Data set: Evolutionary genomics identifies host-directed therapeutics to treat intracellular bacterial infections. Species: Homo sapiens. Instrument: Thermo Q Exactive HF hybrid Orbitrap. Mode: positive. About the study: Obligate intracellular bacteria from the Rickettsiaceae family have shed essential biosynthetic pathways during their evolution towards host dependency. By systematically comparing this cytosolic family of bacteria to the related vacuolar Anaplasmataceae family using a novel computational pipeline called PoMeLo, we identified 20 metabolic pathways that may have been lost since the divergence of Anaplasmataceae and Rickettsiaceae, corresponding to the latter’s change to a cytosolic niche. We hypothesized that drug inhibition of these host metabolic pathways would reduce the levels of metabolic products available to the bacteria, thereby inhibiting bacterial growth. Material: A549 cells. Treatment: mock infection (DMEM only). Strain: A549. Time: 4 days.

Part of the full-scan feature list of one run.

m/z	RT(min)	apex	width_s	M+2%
1484.0577	4.38	1.0e6	3	-
795.5117	4.38	8.9e5	2	-
1506.1064	4.38	8.3e5	2	-
1382.0196	4.38	4.4e6	3	47
809.5155	4.38	3.2e6	5	-
429.3721	4.38	2.2e6	3	-
767.5404	4.38	1.2e6	3	-
708.4791	4.38	9.1e5	3	-
826.5427	4.39	7.6e6	4	16
773.5306	4.39	3.9e6	6	-
337.2732	4.39	3.3e6	6	-
776.5185	4.39	1.9e6	3	-
329.0048	4.39	8.3e5	56	-
1432.0345	4.40	5.9e6	7	-
1508.0660	4.40	5.6e6	4	-
814.5578	4.40	4.7e6	6	-
1405.0721	4.40	4.5e6	4	-
1501.0453	4.40	1.7e6	4	-
1511.0727	4.40	1.4e6	3	-
749.5547	4.40	1.2e6	2	-
817.5777	4.40	1.2e6	3	-
1514.0309	4.40	9.1e5	2	-
1459.0552	4.41	9.7e6	7	-
1477.0460	4.41	3.9e6	3	42
1420.0366	4.41	2.6e6	6	-
705.1757	4.41	1.5e6	3	-
742.4804	4.41	1.3e6	3	-
760.5848	4.41	9.4e5	2	-
805.6439	4.41	2.2e6	7	-
738.5431	4.41	1.5e6	4	-
599.5034	4.42	8.8e6	4	15
859.5321	4.42	6.5e6	4	-
1563.0456	4.42	5.3e6	3	54
1539.0453	4.42	5.0e6	5	42
709.7728	4.42	1.9e6	5	-
705.8626	4.42	1.7e6	3	-
832.5682	4.42	1.5e6	7	-
830.6274	4.42	1.4e6	3	-
709.8076	4.42	1.3e6	5	-
1513.0300	4.42	1.0e6	3	-
854.5670	4.43	6.6e6	5	14
431.3517	4.43	3.9e6	3	-
352.0035	4.43	1.0e6	3	-
762.5723	4.44	5.4e6	6	-
834.5280	4.44	2.7e6	6	-
1440.0144	4.44	1.6e6	3	-
835.5330	4.44	8.1e6	6	-
791.6259	4.44	2.1e6	10	-
550.4908	4.44	2.0e6	3	-
704.1975	4.45	3.8e6	6	-
748.5543	4.45	2.1e6	8	-
734.5708	4.45	2.1e6	3	-
594.4848	4.46	6.1e6	3	-
890.5891	4.46	1.2e6	3	-
714.5426	4.47	5.0e6	7	-
808.5714	4.47	2.1e6	5	-
1458.0518	4.47	1.0e7	7	-
622.4798	4.47	2.6e6	3	-
1407.0807	4.47	1.8e6	8	-
712.5250	4.47	1.5e6	6	-
301.7972	4.48	8.2e6	3	-
840.5736	4.49	8.9e6	6	-
726.5419	4.49	2.2e6	4	-
788.5904	4.49	2.1e6	2	-
1534.0815	4.49	1.3e6	3	-
784.5125	4.49	7.2e6	5	-
1589.0613	4.49	5.8e6	3	49
703.4462	4.49	3.7e6	8	-
729.4032	4.49	2.8e6	3	-
1431.0866	4.49	2.7e6	4	-
792.5554	4.49	2.4e6	7	-
704.1727	4.50	3.8e6	3	-
1528.0633	4.50	1.3e6	5	-
387.2891	4.50	1.2e6	5	-
704.5795	4.51	6.5e6	10	-
426.4300	4.52	5.2e6	3	-
1446.0490	4.52	1.8e6	8	-
1464.0225	4.52	3.8e6	6	72
549.4876	4.53	4.6e6	5	-
1438.0059	4.53	2.6e6	7	-
1503.0627	4.53	1.9e6	6	-
1566.0662	4.53	1.7e6	6	-
1484.0675	4.54	8.1e6	7	-
1393.0751	4.54	5.1e6	3	52
1560.0970	4.54	2.0e6	2	-
676.5265	4.54	1.0e7	3	-
762.5132	4.54	8.8e6	8	16
1530.0777	4.54	1.6e6	3	-
1419.0879	4.56	1.0e7	3	58
816.5749	4.56	8.3e6	6	-
864.5600	4.56	3.0e6	3	-
725.0538	4.56	2.5e6	4	-
730.2218	4.56	2.3e6	2	-
798.5279	4.56	1.9e6	3	-
662.4750	4.57	7.7e6	10	-
721.5857	4.57	4.1e6	4	-
788.5914	4.57	3.3e6	9	-
736.0830	4.57	2.7e6	4	-
752.5192	4.57	9.6e6	10	-
731.6603	4.57	5.3e6	6	-
